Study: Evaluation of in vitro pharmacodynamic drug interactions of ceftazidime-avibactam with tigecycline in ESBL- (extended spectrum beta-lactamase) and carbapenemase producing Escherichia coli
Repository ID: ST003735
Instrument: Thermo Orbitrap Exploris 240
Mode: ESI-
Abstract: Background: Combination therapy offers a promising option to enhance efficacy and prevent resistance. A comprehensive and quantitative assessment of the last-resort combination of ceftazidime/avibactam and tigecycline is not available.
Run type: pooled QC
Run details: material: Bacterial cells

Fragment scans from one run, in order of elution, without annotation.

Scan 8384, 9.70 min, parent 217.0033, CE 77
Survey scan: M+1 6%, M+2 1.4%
strong (>30%): 59.0140 174.9931
medium (5-30%): 217.0027

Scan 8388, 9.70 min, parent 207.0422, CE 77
strong (>30%): 61.9885
medium (5-30%): 169.9490 142.1850 192.7943 95.0149

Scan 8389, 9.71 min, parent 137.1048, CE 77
strong (>30%): 137.1048
medium (5-30%): 93.0348 64.8937 66.0323

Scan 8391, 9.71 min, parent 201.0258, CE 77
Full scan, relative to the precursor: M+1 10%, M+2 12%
strong (>30%): 59.0140
medium (5-30%): 201.0261 157.0360
weak (<5%): 159.0150

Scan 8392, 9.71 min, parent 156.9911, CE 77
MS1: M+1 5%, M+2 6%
strong (>30%): 59.0139
medium (5-30%): 57.3466
weak (<5%): 52.2141 55.5068 88.2726 76.6490 88.0464 124.6326 96.2849

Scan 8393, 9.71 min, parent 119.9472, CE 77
strong (>30%): 61.9885
medium (5-30%): 44.5197 90.5382

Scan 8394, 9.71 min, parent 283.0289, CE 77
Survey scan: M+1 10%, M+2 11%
strong (>30%): 59.0140 201.0265
medium (5-30%): 78.9145 72.9730

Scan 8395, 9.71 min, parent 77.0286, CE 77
strong (>30%): 77.0287
medium (5-30%): 48.6372

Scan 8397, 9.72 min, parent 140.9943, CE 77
strong (>30%): 59.0140

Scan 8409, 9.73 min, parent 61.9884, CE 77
strong (>30%): 61.9885
medium (5-30%): 45.9935

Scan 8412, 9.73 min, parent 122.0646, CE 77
strong (>30%): 76.0316 61.9883
medium (5-30%): 122.0647 61.9851

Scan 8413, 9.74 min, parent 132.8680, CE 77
strong (>30%): 132.8681
medium (5-30%): 96.7619
weak (<5%): 86.1352 44.7368 41.4380

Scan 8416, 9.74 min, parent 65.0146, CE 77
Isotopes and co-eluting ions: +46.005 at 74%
strong (>30%): 65.0146
medium (5-30%): 58.6182

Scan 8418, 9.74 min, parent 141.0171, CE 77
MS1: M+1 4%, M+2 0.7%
strong (>30%): 59.0140

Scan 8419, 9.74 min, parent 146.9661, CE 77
strong (>30%): 61.9885
weak (<5%): 45.9935

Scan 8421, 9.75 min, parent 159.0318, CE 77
strong (>30%): 77.0286
medium (5-30%): 59.0140 116.9291 61.9885 99.9260 114.9493 62.9542

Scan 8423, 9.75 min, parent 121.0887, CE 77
strong (>30%): 121.0890
medium (5-30%): 111.2323 52.1148

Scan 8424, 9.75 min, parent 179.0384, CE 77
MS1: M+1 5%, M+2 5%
strong (>30%): 72.0407

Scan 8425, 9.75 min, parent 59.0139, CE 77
strong (>30%): 59.0139

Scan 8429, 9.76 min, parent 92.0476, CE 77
strong (>30%): 92.0476
medium (5-30%): 65.0147 88.1345 46.1594 48.2545

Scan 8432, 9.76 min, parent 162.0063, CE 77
strong (>30%): 61.9885
medium (5-30%): 130.2283 68.4300 150.9209 54.6033 44.7210 44.4837 101.1217

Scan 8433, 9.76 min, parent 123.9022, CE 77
strong (>30%): 123.9024
medium (5-30%): 44.4335

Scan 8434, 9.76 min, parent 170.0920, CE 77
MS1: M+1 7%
strong (>30%): 170.0929 153.0662 49.4356 41.5559 53.6861

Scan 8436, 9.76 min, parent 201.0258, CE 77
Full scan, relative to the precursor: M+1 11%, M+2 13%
strong (>30%): 59.0139
medium (5-30%): 201.0267 157.0362

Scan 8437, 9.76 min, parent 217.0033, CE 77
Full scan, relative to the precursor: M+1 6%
strong (>30%): 59.0139
medium (5-30%): 174.9926 217.0034
weak (<5%): 183.5603 140.6771 97.4175 80.5120 76.2313

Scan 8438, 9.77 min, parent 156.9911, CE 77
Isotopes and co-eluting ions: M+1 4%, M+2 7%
strong (>30%): 59.0139
weak (<5%): 44.2318 76.5197 110.3856 41.4159 40.1260 43.5243

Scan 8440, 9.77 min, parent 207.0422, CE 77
strong (>30%): 61.9885
medium (5-30%): 122.0650 76.0315 70.9370

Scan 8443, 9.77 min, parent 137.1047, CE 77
strong (>30%): 137.1046
medium (5-30%): 44.4719 45.5538 42.6275 63.4774

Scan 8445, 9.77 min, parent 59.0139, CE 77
strong (>30%): 59.0140
medium (5-30%): 49.8944

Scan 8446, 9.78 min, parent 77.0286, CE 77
strong (>30%): 77.0286
weak (<5%): 60.5690 41.4928

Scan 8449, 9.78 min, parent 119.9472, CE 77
strong (>30%): 61.9885
medium (5-30%): 114.1089 106.6917
weak (<5%): 46.6695 112.4275 47.5326 41.6815 85.8092 49.4531 95.4466 69.9958

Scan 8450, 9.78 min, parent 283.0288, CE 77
strong (>30%): 59.0139 201.0267
medium (5-30%): 120.0578 59.9961

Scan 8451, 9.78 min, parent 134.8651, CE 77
strong (>30%): 134.8657
medium (5-30%): 58.1527
weak (<5%): 75.0093 61.2196 41.5937

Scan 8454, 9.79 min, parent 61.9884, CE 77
strong (>30%): 61.9885
medium (5-30%): 45.9935

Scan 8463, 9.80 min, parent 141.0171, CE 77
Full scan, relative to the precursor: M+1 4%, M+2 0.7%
strong (>30%): 59.0139

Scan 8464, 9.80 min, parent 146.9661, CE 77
strong (>30%): 61.9885
weak (<5%): 45.9935

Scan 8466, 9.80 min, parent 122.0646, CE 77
strong (>30%): 76.0317 61.9884
medium (5-30%): 122.0650 94.0302 103.8724 120.1002

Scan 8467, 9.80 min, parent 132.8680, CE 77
strong (>30%): 132.8681
weak (<5%): 49.9511 40.9486 79.9926 49.0399

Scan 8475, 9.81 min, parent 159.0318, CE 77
strong (>30%): 77.0286
medium (5-30%): 59.0139 116.9289 99.9258 61.9886 114.9493 114.8693

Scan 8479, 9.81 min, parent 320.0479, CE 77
strong (>30%): 94.0303 181.3795 62.6051 69.7141 83.9019

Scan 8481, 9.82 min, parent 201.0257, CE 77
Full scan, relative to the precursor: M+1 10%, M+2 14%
strong (>30%): 59.0139
medium (5-30%): 201.0255 157.0362
weak (<5%): 142.9072

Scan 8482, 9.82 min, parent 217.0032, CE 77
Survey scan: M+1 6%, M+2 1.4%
strong (>30%): 59.0139 174.9925
medium (5-30%): 217.0024
weak (<5%): 176.0280 118.8359

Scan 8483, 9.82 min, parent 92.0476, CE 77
strong (>30%): 92.0476
medium (5-30%): 65.0147

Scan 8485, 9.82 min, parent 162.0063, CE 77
strong (>30%): 61.9884
medium (5-30%): 157.6067 108.5069 81.0603 45.5375

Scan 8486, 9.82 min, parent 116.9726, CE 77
strong (>30%): 99.9262 59.0139

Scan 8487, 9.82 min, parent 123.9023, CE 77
strong (>30%): 123.9023
medium (5-30%): 59.3192 79.2973 94.3999 43.6179

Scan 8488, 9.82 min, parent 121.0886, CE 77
strong (>30%): 121.0888
medium (5-30%): 57.9896 109.9130 57.0633

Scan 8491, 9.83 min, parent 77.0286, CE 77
strong (>30%): 77.0287
weak (<5%): 74.9278 43.6233 45.0814

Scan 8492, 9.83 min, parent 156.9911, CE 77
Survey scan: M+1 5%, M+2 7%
strong (>30%): 59.0140
weak (<5%): 49.1316

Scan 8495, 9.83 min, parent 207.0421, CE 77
strong (>30%): 61.9885
medium (5-30%): 122.0652 111.1003 140.7250 157.2931 48.2890

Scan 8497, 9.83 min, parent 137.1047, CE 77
strong (>30%): 137.1050
medium (5-30%): 123.8321 78.9547 94.9807 60.9024 77.9709 45.9302

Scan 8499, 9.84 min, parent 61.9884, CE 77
strong (>30%): 61.9885
medium (5-30%): 45.9935

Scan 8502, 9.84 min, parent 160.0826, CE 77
strong (>30%): 160.0826 98.0631 143.0558
medium (5-30%): 95.0669 51.9470 107.9190

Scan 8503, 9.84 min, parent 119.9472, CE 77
strong (>30%): 61.9885
medium (5-30%): 45.9936 43.9663 113.1011

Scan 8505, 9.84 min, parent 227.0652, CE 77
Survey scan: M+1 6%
strong (>30%): 145.0624 127.0520
medium (5-30%): 136.1015

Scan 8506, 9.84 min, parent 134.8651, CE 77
strong (>30%): 134.8656
weak (<5%): 77.0290 91.6844 64.0795 42.2756

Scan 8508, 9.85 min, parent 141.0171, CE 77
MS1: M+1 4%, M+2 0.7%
strong (>30%): 59.0140

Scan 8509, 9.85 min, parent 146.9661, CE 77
strong (>30%): 61.9885
weak (<5%): 45.9935

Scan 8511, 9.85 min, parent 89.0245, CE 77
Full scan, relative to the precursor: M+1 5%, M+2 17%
strong (>30%): 89.0246 43.0191

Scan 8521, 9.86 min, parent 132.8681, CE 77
strong (>30%): 132.8682
medium (5-30%): 47.2172
weak (<5%): 124.3863
